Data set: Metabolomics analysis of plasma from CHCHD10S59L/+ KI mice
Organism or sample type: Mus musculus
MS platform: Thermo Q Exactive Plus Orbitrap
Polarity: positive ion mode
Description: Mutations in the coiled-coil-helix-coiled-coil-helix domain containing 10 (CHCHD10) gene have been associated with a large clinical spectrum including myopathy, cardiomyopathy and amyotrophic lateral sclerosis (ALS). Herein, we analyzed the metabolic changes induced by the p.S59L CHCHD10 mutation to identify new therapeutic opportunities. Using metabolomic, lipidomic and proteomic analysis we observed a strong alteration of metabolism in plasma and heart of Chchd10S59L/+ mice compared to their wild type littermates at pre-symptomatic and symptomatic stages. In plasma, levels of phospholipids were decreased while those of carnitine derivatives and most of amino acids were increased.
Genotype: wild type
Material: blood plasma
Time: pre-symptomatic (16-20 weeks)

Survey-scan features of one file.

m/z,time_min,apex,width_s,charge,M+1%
594.413,9.13,2.7e5,3,-,-
608.466,9.14,1.8e6,3,1,33
575.418,9.14,1.8e6,4,1,35
190.083,9.14,4.5e5,3,-,-
285.193,9.16,2.7e5,3,1,16
317.219,9.17,9.1e5,3,1,13
552.404,9.17,4.2e5,3,1,35
580.398,9.17,8.3e5,4,1,34
88.076,9.18,1.7e6,87,-,-
303.885,9.18,3.5e5,2,-,-
592.363,9.18,3.0e5,6,1,35
636.425,9.18,5.0e5,4,1,34
634.374,9.18,3.9e5,4,1,40
736.441,9.18,2.5e5,13,-,-
703.541,9.18,6.9e5,4,1,42
74.097,9.19,8.8e5,27,-,-
594.450,9.21,3.5e5,3,-,-
295.130,9.21,3.2e5,3,1,17
718.431,9.21,3.2e5,6,-,-
678.400,9.21,3.9e5,13,1,44
290.160,9.21,2.5e5,3,-,-
72.082,9.22,1.1e6,14,1,5
694.431,9.22,8.8e5,5,-,-
86.061,9.22,5.0e5,1,-,-
646.410,9.22,3.2e5,5,1,42
592.399,9.22,3.3e5,6,1,42
148.133,9.23,4.0e5,5,-,-
695.434,9.24,3.4e5,5,-,-
606.451,9.24,8.9e5,3,1,38
680.416,9.24,6.3e5,6,-,-
637.392,9.24,4.1e5,7,-,-
602.344,9.24,3.7e5,5,1,35
634.314,9.25,2.4e5,3,1,33
550.388,9.25,6.2e5,3,1,36
636.389,9.26,1.3e6,6,-,-
618.318,9.26,4.7e5,4,1,34
681.419,9.26,2.6e5,5,-,-
689.525,9.26,3.0e5,4,-,-
86.061,9.26,5.9e5,8,-,-
144.102,9.27,9.3e5,4,-,-
538.388,9.27,8.1e5,3,1,31
508.377,9.27,3.6e5,3,1,29
511.176,9.28,2.9e5,9,1,28
580.435,9.30,1.7e6,3,1,31
638.405,9.30,4.1e5,7,-,-
282.280,9.31,1.1e6,2,1,19
296.259,9.31,8.8e5,2,1,19
280.264,9.31,3.1e5,2,1,16
748.478,9.31,9.0e5,4,1,39
530.349,9.31,2.9e5,2,1,25
341.317,9.31,2.6e5,2,1,26
130.050,9.32,7.3e5,4,1,8
84.045,9.32,4.7e5,5,-,-
102.056,9.32,3.8e5,5,-,-
504.835,9.33,4.0e5,32,-,-
344.230,9.33,5.3e5,3,1,19
70.066,9.33,4.2e5,15,-,-
624.425,9.34,7.8e5,4,1,33
434.302,9.34,2.9e5,3,1,26
527.850,9.34,4.0e5,40,-,-
566.347,9.34,3.9e5,7,-,-
664.420,9.34,2.6e5,7,-,-
548.373,9.35,3.0e5,2,1,29
578.347,9.35,2.8e5,6,-,-
566.383,9.36,6.2e5,4,1,37
61.041,9.36,4.7e5,7,-,-
170.118,9.37,3.9e5,7,-,-
168.066,9.37,1.3e6,5,-,-
125.000,9.38,4.3e5,4,-,-
632.394,9.38,4.3e5,5,1,35
506.361,9.38,4.3e5,3,1,31
90.056,9.38,4.9e5,1,-,-
623.290,9.38,3.4e5,3,1,53
566.419,9.38,3.1e5,3,1,27
690.400,9.38,2.9e5,2,-,-
562.328,9.38,1.6e6,3,1,35
72.082,9.38,5.8e5,1,-,-
746.462,9.39,2.6e5,3,1,50
608.394,9.39,1.7e6,3,1,38
325.249,9.39,8.2e5,5,1,21
578.419,9.39,7.6e5,3,1,42
76.040,9.39,4.1e5,3,-,-
303.885,9.40,6.9e5,3,-,-
186.957,9.40,3.9e5,4,-,-
359.912,9.40,3.0e5,4,1,27
494.814,9.40,2.6e5,5,-,-
666.400,9.41,1.2e6,5,1,34
690.436,9.41,3.1e5,4,1,50
304.143,9.42,4.0e5,7,-,-
618.378,9.43,8.9e5,5,1,36
74.097,9.43,8.0e5,6,-,-
152.071,9.43,4.9e5,5,-,-
560.313,9.43,7.7e5,3,1,28
652.420,9.43,7.2e5,7,1,35
72.082,9.44,6.9e5,5,-,-
652.384,9.44,1.5e6,5,1,35
542.325,9.44,6.7e5,3,1,27
638.276,9.45,5.2e5,6,1,34
634.373,9.46,3.7e5,5,-,-
85.029,9.46,3.6e5,1,-,-
